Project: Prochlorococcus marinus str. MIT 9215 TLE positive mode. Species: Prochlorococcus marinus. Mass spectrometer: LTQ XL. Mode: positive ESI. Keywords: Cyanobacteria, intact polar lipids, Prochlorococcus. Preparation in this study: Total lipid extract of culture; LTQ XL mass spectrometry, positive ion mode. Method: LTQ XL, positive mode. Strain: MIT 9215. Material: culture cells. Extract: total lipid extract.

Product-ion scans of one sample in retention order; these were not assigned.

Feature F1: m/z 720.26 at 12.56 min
[285.219:93],[286.271:46],[311.301:69],[312.279:36],[467.425:17],[469.343:48],[493.381:21],[521.500:15],[522.503:31],[538.387:9],[539.178:68],[540.166:100],[701.019:7],[701.851:12]

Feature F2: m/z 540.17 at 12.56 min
[211.112:8],[212.232:5],[219.211:5],[229.191:20],[237.247:15],[255.257:3],[285.178:93],[286.251:23],[293.273:3],[311.253:100],[312.298:47],[448.495:3],[521.436:78],[522.569:73]

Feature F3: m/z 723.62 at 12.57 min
[469.299:100],[470.397:26],[495.358:35],[496.377:9],[663.459:3]

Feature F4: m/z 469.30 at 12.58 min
[185.102:83],[185.948:16],[203.070:29],[240.980:100],[242.047:10],[243.070:96],[243.947:3],[259.198:24],[307.201:9],[333.166:17],[361.085:3],[379.164:8],[413.122:12],[414.420:7]

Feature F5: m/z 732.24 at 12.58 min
[285.191:7],[299.305:3],[311.305:4],[534.436:5],[535.540:100],[552.167:3],[553.079:16],[672.240:4],[696.109:3],[697.404:4],[712.888:3],[713.540:5],[714.373:12],[715.228:7]

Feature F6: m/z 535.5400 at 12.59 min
[149.125:6],[189.145:12],[197.089:14],[207.086:7],[225.122:13],[233.219:9],[251.203:26],[285.313:6],[291.247:7],[311.342:34],[339.300:6],[353.340:13],[365.362:100],[517.452:5]

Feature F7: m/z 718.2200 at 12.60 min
[285.194:100],[286.294:15],[309.240:12],[311.305:51],[519.634:6],[520.515:9],[521.472:24],[536.841:7],[537.723:18],[538.423:17],[539.146:70],[683.523:4],[699.268:5],[700.928:5]

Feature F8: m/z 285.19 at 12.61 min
[80.989:24],[83.031:10],[85.005:10],[95.029:50],[97.055:18],[109.042:41],[111.060:19],[117.080:8],[123.130:40],[136.982:19],[151.012:9],[211.112:53],[229.221:100],[230.137:12]

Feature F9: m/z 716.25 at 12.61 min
[283.269:16],[285.244:100],[309.235:53],[518.374:48],[519.479:39],[535.505:20],[536.456:60],[537.273:60],[573.282:21],[622.429:18],[623.409:57],[697.523:28],[698.503:22],[699.329:28]

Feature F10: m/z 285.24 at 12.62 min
[80.969:24],[83.047:14],[88.911:5],[94.937:44],[97.033:26],[99.045:5],[108.977:37],[111.005:22],[116.866:5],[123.094:35],[137.142:21],[151.077:6],[211.091:31],[229.250:100]

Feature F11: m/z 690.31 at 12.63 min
[283.202:52],[285.196:100],[467.387:5],[492.374:5],[493.548:31],[509.497:7],[510.482:30],[511.223:74],[549.599:10],[629.453:3],[655.405:5],[671.367:11],[672.357:13],[673.229:10]

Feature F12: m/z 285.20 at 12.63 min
[81.018:32],[82.975:15],[85.072:18],[92.864:12],[94.957:91],[103.139:17],[108.995:72],[110.991:20],[117.092:6],[123.049:63],[137.028:41],[211.030:100],[229.164:98],[230.090:8]

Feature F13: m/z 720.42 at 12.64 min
[285.220:48],[286.239:30],[311.261:30],[312.283:27],[467.324:11],[469.405:27],[493.353:10],[521.632:6],[522.472:22],[523.477:4],[539.959:100],[541.402:4],[684.394:4],[701.989:4]

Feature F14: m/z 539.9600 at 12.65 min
[162.991:2],[219.246:9],[229.223:15],[230.201:11],[237.008:3],[255.184:10],[270.290:4],[285.305:55],[286.241:41],[294.364:4],[311.388:67],[312.343:54],[521.406:30],[522.568:100]

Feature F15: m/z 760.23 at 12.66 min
[534.878:12],[535.589:65],[561.298:23],[563.476:42],[580.464:14],[581.255:24],[604.672:12],[637.758:19],[639.796:100],[640.769:17],[723.419:13],[740.924:19],[742.510:28],[743.189:25]

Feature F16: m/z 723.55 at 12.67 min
[469.328:100],[470.287:30],[494.333:2],[495.330:37],[496.428:9],[663.368:4]

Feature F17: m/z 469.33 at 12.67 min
[184.940:52],[185.929:6],[204.128:5],[241.160:48],[243.204:100],[244.153:18],[257.074:8],[259.112:4],[307.320:10],[332.767:17],[333.374:29],[379.416:10],[396.212:8],[413.294:25]

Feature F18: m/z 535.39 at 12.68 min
[189.151:13],[197.222:11],[207.231:8],[215.216:4],[225.249:19],[233.122:5],[237.142:6],[251.208:14],[269.056:5],[285.303:12],[311.308:36],[327.342:4],[353.323:6],[365.391:100]

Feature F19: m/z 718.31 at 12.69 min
[285.234:100],[286.315:15],[309.280:7],[311.283:57],[467.311:4],[520.443:11],[521.516:34],[537.430:6],[538.375:30],[539.197:75],[683.551:4],[699.709:5],[700.614:4],[701.236:3]

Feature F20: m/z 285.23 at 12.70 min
[80.901:31],[83.060:9],[85.048:16],[88.939:9],[95.009:76],[97.068:28],[103.099:14],[109.052:55],[111.042:18],[123.071:58],[125.140:6],[137.140:29],[211.133:44],[229.219:100]

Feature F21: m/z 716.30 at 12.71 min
[283.318:10],[285.287:100],[309.290:40],[311.338:11],[518.525:17],[519.524:32],[535.297:21],[536.394:39],[537.253:58],[573.362:11],[623.461:18],[681.210:10],[697.061:11],[699.388:17]

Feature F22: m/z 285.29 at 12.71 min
[80.950:11],[83.089:6],[89.045:10],[94.991:27],[97.067:28],[108.843:17],[111.068:10],[123.140:39],[159.130:7],[173.041:3],[187.039:3],[211.091:41],[225.949:8],[229.228:100]

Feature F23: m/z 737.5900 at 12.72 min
[291.246:4],[469.312:100],[470.270:22],[483.296:13],[484.297:4],[495.347:22],[496.476:5],[509.305:25],[510.323:7],[575.542:3]

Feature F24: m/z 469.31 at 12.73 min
[185.002:87],[203.042:75],[204.041:12],[211.145:5],[241.051:64],[243.131:100],[244.083:9],[259.036:14],[307.233:12],[349.150:8],[365.160:14],[413.457:53],[439.473:13]

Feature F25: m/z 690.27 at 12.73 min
[283.234:74],[285.351:100],[493.471:37],[509.180:21],[510.415:80],[511.218:76],[549.522:52],[604.991:26],[629.349:21],[631.183:16],[657.284:20],[671.475:71],[672.322:40],[673.238:39]

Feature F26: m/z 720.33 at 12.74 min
[285.218:65],[286.233:40],[311.251:44],[312.285:34],[467.252:13],[468.657:5],[469.339:32],[493.320:15],[521.426:7],[522.458:27],[539.125:33],[540.136:100],[684.460:5],[701.814:8]

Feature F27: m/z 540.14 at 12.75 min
[211.182:13],[229.204:9],[236.986:11],[255.207:2],[256.239:3],[285.233:90],[286.339:39],[311.311:87],[312.329:59],[448.891:6],[521.464:64],[522.527:100]

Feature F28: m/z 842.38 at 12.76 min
[463.350:39],[553.384:27],[562.418:33],[563.270:51],[647.038:71],[729.122:34],[746.919:53],[781.100:40],[782.298:55],[805.343:71],[810.412:82],[811.389:41],[823.077:56],[824.346:100]

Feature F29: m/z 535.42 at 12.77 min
[189.140:16],[197.223:13],[207.212:7],[225.060:23],[233.155:7],[237.272:5],[251.197:28],[273.329:5],[285.221:10],[291.151:6],[311.363:26],[339.284:4],[353.301:5],[365.293:100]

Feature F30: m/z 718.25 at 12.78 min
[285.266:88],[286.340:22],[309.267:13],[310.277:8],[311.241:50],[467.401:6],[519.368:6],[520.425:13],[521.480:27],[537.326:13],[538.869:100],[682.473:5],[699.511:5],[700.345:5]

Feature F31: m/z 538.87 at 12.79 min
[218.217:7],[229.272:9],[255.296:16],[284.235:9],[285.263:84],[286.351:30],[309.002:9],[310.254:12],[311.276:73],[312.327:14],[446.512:10],[519.783:36],[520.696:60],[521.547:100]

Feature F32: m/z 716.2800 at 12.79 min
[283.285:9],[285.267:100],[309.223:47],[311.195:10],[518.773:8],[519.504:39],[535.586:8],[536.508:12],[537.357:65],[573.271:7],[623.054:7],[681.427:13],[698.151:7],[699.336:13]

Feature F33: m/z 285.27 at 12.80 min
[80.933:25],[84.970:6],[88.984:5],[94.990:57],[97.062:22],[102.918:18],[109.079:48],[111.048:19],[116.890:5],[122.999:22],[137.135:25],[159.122:5],[211.044:36],[229.181:100]

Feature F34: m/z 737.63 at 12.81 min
[291.321:4],[469.330:100],[470.294:23],[483.289:8],[495.307:13],[496.437:3],[509.338:24],[510.392:6],[575.508:2]

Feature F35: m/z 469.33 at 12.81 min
[184.976:100],[186.027:7],[203.172:13],[241.109:79],[242.086:3],[243.141:79],[244.139:3],[251.217:5],[259.105:8],[260.069:8],[365.053:8],[367.116:12],[413.240:35],[451.383:9]

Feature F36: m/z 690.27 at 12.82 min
[283.191:61],[285.330:100],[493.057:15],[493.657:31],[508.761:8],[509.802:16],[510.403:24],[511.160:82],[549.591:25],[655.412:8],[657.237:11],[671.348:26],[672.378:26],[673.351:9]

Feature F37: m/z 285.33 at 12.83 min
[80.955:29],[85.050:28],[95.095:100],[96.982:23],[108.990:24],[111.023:45],[123.123:34],[137.031:12],[148.974:17],[191.012:13],[192.095:19],[211.264:33],[229.142:77],[255.038:17]

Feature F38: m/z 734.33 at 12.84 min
[285.289:3],[299.318:2],[535.487:35],[536.427:100],[537.448:5],[552.587:2],[553.388:24],[554.227:44],[698.468:2],[715.169:12],[715.971:53]

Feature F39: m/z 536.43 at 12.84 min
[189.167:12],[197.083:10],[225.151:17],[233.231:14],[234.162:14],[251.167:63],[252.201:47],[269.247:12],[285.218:24],[286.301:13],[311.287:27],[312.326:15],[365.287:100],[366.289:74]

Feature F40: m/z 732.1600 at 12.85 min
[285.260:3],[299.277:3],[535.424:100],[552.516:7],[553.206:24],[713.446:2],[714.266:4],[714.956:19]

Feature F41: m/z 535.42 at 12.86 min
[152.977:5],[181.162:4],[189.128:15],[197.102:8],[205.240:8],[207.209:7],[215.202:12],[225.200:23],[233.297:15],[251.153:69],[269.301:4],[285.335:21],[311.310:28],[365.316:100]

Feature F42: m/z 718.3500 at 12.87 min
[285.207:100],[286.323:12],[309.269:8],[311.261:61],[467.317:3],[520.495:9],[521.486:35],[537.351:8],[539.001:100],[682.362:3],[683.491:6],[699.547:3],[700.392:6],[701.093:3]

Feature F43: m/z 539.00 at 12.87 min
[163.142:3],[219.164:5],[229.226:29],[237.209:10],[255.170:6],[285.283:71],[311.302:86],[312.300:2],[325.369:4],[326.300:3],[384.428:3],[446.168:2],[520.565:40],[521.512:100]

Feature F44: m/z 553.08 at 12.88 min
[460.369:29],[492.277:16],[493.215:35],[494.251:18],[495.259:36],[496.330:100],[497.312:37],[506.283:21],[507.367:23],[517.350:41],[525.299:53],[526.310:15],[534.397:23],[535.396:89]

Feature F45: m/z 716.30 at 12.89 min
[283.299:6],[285.262:100],[309.261:42],[311.278:9],[519.403:45],[535.435:6],[536.623:21],[537.325:49],[553.223:3],[575.715:5],[681.386:8],[696.867:4],[698.483:8],[699.379:8]

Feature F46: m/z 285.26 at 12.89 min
[85.009:4],[92.952:2],[94.933:43],[97.001:20],[99.080:4],[109.018:21],[110.952:20],[117.004:3],[122.985:37],[152.940:3],[192.975:19],[211.096:43],[229.203:100]

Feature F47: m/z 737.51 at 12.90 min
[291.289:4],[469.348:100],[470.396:21],[483.433:4],[495.330:5],[509.299:24],[510.326:4],[575.512:3]

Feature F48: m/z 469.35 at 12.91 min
[185.086:48],[203.063:20],[241.161:59],[243.184:100],[244.174:9],[252.181:6],[258.939:9],[307.091:3],[365.325:10],[412.989:11]

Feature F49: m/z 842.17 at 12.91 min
[463.209:67],[539.508:57],[563.335:47],[570.372:44],[613.490:50],[647.345:81],[684.509:44],[781.464:48],[809.587:60],[810.587:99],[823.612:100],[830.189:44],[832.589:56],[833.371:77]

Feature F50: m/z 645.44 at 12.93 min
[289.202:40],[291.332:12],[337.306:10],[339.276:43],[345.398:12],[347.378:8],[363.348:24],[365.367:11],[463.464:7],[475.531:12],[493.458:19],[531.425:11],[571.561:7],[627.559:100]

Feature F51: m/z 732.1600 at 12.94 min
[285.272:3],[299.228:2],[533.454:3],[535.396:100],[552.505:12],[553.167:43],[714.202:4],[714.869:29]

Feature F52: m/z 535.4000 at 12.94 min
[155.083:5],[159.135:4],[189.189:7],[205.140:12],[207.245:5],[215.248:9],[225.154:14],[233.173:24],[251.223:100],[269.136:11],[273.201:5],[285.280:16],[311.325:18],[365.312:96]

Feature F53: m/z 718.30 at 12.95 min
[285.219:100],[309.264:11],[310.288:11],[311.311:61],[467.357:7],[519.495:7],[520.488:10],[521.491:34],[537.164:21],[537.829:5],[538.928:100],[699.214:6],[699.991:5],[700.841:7]

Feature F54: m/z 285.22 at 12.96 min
[80.907:27],[83.076:12],[95.026:76],[97.116:26],[102.896:10],[109.039:45],[111.056:15],[117.055:9],[123.005:55],[137.140:32],[193.207:13],[211.174:46],[212.122:15],[229.201:100]

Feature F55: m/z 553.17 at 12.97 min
[460.287:23],[492.330:23],[493.198:29],[494.258:21],[495.250:32],[496.294:83],[497.339:28],[506.223:19],[517.358:18],[524.400:15],[525.230:34],[526.357:14],[534.398:24],[535.397:100]

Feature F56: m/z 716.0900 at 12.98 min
[283.261:11],[285.245:100],[309.238:35],[517.495:6],[518.474:6],[519.440:28],[535.543:39],[536.687:23],[537.363:39],[553.050:14],[573.335:11],[575.573:8],[681.370:9],[699.222:18]

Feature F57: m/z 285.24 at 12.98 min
[81.015:31],[85.114:7],[86.881:7],[95.070:52],[97.099:28],[103.047:11],[109.055:46],[111.049:12],[117.145:8],[123.028:37],[136.989:18],[151.165:9],[211.206:51],[229.260:100]

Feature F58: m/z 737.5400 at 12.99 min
[291.193:3],[469.315:100],[470.328:21],[483.336:2],[495.296:3],[509.338:24],[510.412:6]

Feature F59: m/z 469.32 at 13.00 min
[185.120:100],[201.228:8],[203.058:9],[241.061:53],[243.078:59],[244.076:13],[259.172:22],[260.239:5],[395.479:4],[409.310:6],[413.342:14],[414.295:7],[440.329:4]

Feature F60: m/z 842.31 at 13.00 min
[463.458:53],[561.505:40],[567.413:47],[647.033:48],[746.990:85],[780.793:64],[805.459:42],[809.590:57],[810.655:55],[823.548:97],[824.696:100],[825.786:41],[831.959:46],[837.093:46]
